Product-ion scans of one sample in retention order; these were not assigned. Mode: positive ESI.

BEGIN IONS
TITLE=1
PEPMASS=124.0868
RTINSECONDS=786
123.0917 104
124.0393 108
124.0870 999
124.2493 10
END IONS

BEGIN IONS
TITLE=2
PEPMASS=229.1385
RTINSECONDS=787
142.9902 37
143.9863 42
145.9515 30
157.1327 44
184.8875 95
189.1104 30
216.1394 49
229.1384 999
END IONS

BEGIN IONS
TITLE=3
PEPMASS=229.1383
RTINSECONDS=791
90.9759 148
119.9733 235
148.0839 52
149.0702 126
179.9798 100
185.8842 109
186.9858 74
204.0962 96
211.1254 78
212.1159 126
229.1355 999
END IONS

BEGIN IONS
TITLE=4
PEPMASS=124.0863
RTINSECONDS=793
83.0618 23
124.0864 999
END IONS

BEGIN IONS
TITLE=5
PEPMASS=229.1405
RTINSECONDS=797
118.9694 95
123.1151 91
136.9791 65
186.2241 72
229.1380 999
END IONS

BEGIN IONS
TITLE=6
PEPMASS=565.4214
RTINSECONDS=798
95.0916 33
121.1014 46
173.0969 136
243.1362 41
258.1581 182
264.2668 80
265.2524 82
266.2421 48
282.2764 162
309.3204 56
310.3108 84
330.2532 235
331.2463 59
405.3692 145
529.4930 70
530.5063 38
544.5068 66
545.5146 37
547.5111 161
562.4814 35
563.4383 69
565.4222 999
END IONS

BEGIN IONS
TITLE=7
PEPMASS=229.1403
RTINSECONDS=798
129.9352 95
148.0894 114
161.9785 95
163.9611 118
167.0056 84
169.0599 57
182.8889 122
184.8869 190
189.1116 68
229.1386 999
END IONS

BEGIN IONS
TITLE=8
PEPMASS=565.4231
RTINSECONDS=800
83.0876 40
153.1341 40
173.0926 123
243.1344 47
252.2729 40
258.1519 57
264.2686 108
282.2779 198
283.2853 85
300.2891 195
310.3149 145
311.3157 54
330.2521 242
331.2602 62
405.3693 50
544.5051 75
547.5079 41
562.4216 59
562.4817 63
563.4288 55
563.4548 63
565.4197 999
END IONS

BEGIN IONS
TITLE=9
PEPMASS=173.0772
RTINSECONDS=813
113.0380 158
120.0418 81
130.0621 63
132.0650 54
157.0688 83
173.0777 999
END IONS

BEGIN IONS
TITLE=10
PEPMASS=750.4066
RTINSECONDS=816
334.0707 41
387.2013 33
487.1840 42
493.3236 27
523.2214 38
633.5030 35
655.3141 29
683.5093 27
693.3475 170
694.3563 47
695.3478 101
709.1273 31
709.2603 47
709.2913 31
709.3809 999
710.3826 352
711.1727 28
711.3766 338
712.3807 162
713.3926 36
746.8779 29
747.5780 72
END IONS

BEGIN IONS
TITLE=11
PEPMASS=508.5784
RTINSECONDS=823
85.1016 45
120.1278 22
142.9376 153
160.9482 17
190.8776 14
218.9096 22
256.3005 14
283.0602 29
320.3259 23
343.1545 20
420.4485 48
446.9820 18
447.2472 32
457.8301 17
463.4875 15
483.8285 16
488.4577 15
505.5155 22
506.1603 22
506.3281 22
506.5574 41
508.5789 999
END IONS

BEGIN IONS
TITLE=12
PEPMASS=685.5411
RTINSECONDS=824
102.1313 45
106.0667 45
204.1059 38
280.2050 52
282.2804 36
389.2661 48
407.3470 38
438.2894 45
473.9748 36
515.3834 39
527.3441 44
560.5162 45
570.3713 44
585.4069 42
616.4048 41
629.4375 54
682.5455 42
682.6278 73
683.4658 38
683.5210 282
683.5632 211
685.5414 999
END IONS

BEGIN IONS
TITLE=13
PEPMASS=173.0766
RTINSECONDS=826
130.0619 120
158.0942 79
173.0773 999
END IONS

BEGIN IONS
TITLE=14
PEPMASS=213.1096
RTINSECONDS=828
130.0926 143
131.0827 99
169.0783 112
174.1117 143
180.9065 161
213.1110 999
END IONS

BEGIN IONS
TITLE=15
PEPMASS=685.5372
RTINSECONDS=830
101.0738 104
149.0964 68
231.1872 48
263.1575 80
274.1613 49
286.2080 49
303.1866 44
326.1942 43
327.0894 48
380.2025 46
516.4448 48
562.4954 48
590.6783 51
611.4897 63
614.5131 54
642.5400 54
642.6140 51
667.6455 51
681.5588 51
683.5232 284
683.6217 71
685.5365 999
END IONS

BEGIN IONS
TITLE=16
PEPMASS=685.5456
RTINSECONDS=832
226.0914 28
267.1347 63
282.2749 31
311.1613 38
326.8746 31
331.2804 28
333.1452 37
358.9218 65
370.3384 28
529.3770 51
560.4960 30
609.4860 48
631.4678 30
631.4906 29
648.4327 30
661.4297 29
668.5305 38
682.2725 29
682.6356 52
683.2292 52
683.5187 127
685.5356 999
END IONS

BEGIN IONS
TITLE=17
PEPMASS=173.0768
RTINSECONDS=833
130.0598 148
173.0770 999
END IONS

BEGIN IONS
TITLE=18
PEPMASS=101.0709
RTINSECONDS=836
100.0771 61
100.0879 61
100.5117 125
101.0711 999
101.2613 50
END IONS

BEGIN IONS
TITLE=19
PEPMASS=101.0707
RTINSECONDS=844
100.0751 108
101.0700 999
END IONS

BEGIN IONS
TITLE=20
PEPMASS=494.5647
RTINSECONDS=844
130.9992 16
155.1051 20
160.0249 14
162.0476 24
184.8882 25
235.2149 32
237.2160 20
254.2835 52
270.3116 18
271.3199 18
284.8065 20
300.3207 29
324.8728 14
328.8788 21
375.7957 21
435.2380 20
448.0388 26
451.3630 26
475.2586 15
477.8335 22
492.5632 43
494.5617 999
END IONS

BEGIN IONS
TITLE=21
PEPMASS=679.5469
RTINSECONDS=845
108.0853 23
161.1373 20
176.0512 18
184.8843 18
232.1700 22
250.2396 21
289.9218 23
339.2394 31
355.2765 19
411.3968 28
575.5721 23
590.4573 19
612.4933 36
620.4528 28
635.4343 26
640.9556 20
676.4153 22
676.4534 57
677.4440 74
677.4929 21
677.5888 34
679.5459 999
END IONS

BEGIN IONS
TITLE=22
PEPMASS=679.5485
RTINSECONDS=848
208.1448 35
244.0231 26
287.1900 32
347.2592 29
363.3302 41
384.2907 43
569.5904 37
614.5114 37
615.4501 37
631.3978 35
635.4186 43
635.4595 36
636.4251 34
636.4609 37
676.4584 37
676.5569 37
676.9841 36
677.3978 28
677.4557 78
677.4778 76
677.5276 27
679.5447 999
END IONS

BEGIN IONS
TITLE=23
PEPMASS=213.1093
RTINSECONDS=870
127.0331 70
130.0827 94
155.1171 52
173.0897 73
195.0971 97
213.1127 999
END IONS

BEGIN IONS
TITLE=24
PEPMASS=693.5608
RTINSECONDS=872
116.0388 11
219.9658 13
226.9519 20
325.2141 13
347.8650 11
353.2715 20
362.7744 15
363.2824 13
436.9559 11
437.3220 13
488.8795 11
523.3755 17
618.5835 14
634.4376 14
651.7012 12
690.5051 22
690.5734 22
691.3365 15
691.4443 13
691.4877 13
691.5746 19
693.5623 999
END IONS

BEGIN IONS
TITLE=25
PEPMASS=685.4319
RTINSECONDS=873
163.0357 10
163.0519 10
216.9261 17
235.1767 10
238.0359 9
282.2821 10
331.2795 17
344.9044 13
346.0346 9
363.9229 11
379.1837 10
385.1505 9
496.3342 12
587.3518 9
615.6321 12
618.5146 10
621.4102 10
663.9970 11
670.4630 9
682.5364 22
683.5604 11
685.4362 999
END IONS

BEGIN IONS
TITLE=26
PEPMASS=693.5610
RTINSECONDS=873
101.0714 16
158.9626 17
194.1474 11
216.9199 11
218.9165 16
223.1151 13
226.9658 17
299.2344 11
313.7705 16
352.8021 15
353.2549 32
363.2932 13
510.7982 16
551.3152 17
622.4257 12
634.4692 12
689.5167 13
690.5790 18
691.4549 33
691.5758 24
691.6526 16
693.5641 999
END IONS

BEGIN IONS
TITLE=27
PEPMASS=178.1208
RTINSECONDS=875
161.1054 62
178.1231 999
END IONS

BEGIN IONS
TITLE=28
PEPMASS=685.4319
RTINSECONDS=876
101.0700 10
117.0893 18
190.0092 12
218.9188 14
226.9484 16
276.8670 10
291.2831 13
298.9599 9
306.8888 11
314.8455 10
412.8352 8
430.9182 17
439.1994 11
483.4845 10
488.7414 14
496.2594 9
557.7794 9
669.4093 9
681.3325 14
682.0433 13
682.1106 13
685.4308 999
END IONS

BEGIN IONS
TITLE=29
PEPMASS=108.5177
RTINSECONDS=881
88.0049 280
97.0102 999
98.0160 877
100.9672 341
106.0141 390
END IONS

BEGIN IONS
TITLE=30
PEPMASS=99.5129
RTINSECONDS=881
74.9415 33
76.9341 34
79.0033 75
82.8720 55
88.0039 348
88.1121 50
89.0045 67
92.9476 64
96.9823 66
97.0100 999
97.1025 58
98.0080 245
END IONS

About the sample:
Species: Mus musculus
Mass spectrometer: maXis
Preparation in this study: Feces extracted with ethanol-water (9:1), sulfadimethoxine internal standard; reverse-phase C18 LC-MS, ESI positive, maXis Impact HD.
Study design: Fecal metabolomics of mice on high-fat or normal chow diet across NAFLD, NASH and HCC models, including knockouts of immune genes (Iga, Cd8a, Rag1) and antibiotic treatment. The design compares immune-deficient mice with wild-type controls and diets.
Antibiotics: none
Method: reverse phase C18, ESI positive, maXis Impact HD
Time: 5 months
Strain: FVB
Extract: ethanol-water (9:1)
Material: feces
Health: FVB, NASH driven HCC, no IgA
Treatment: high-fat diet
Genotype: Iga knockout
Project: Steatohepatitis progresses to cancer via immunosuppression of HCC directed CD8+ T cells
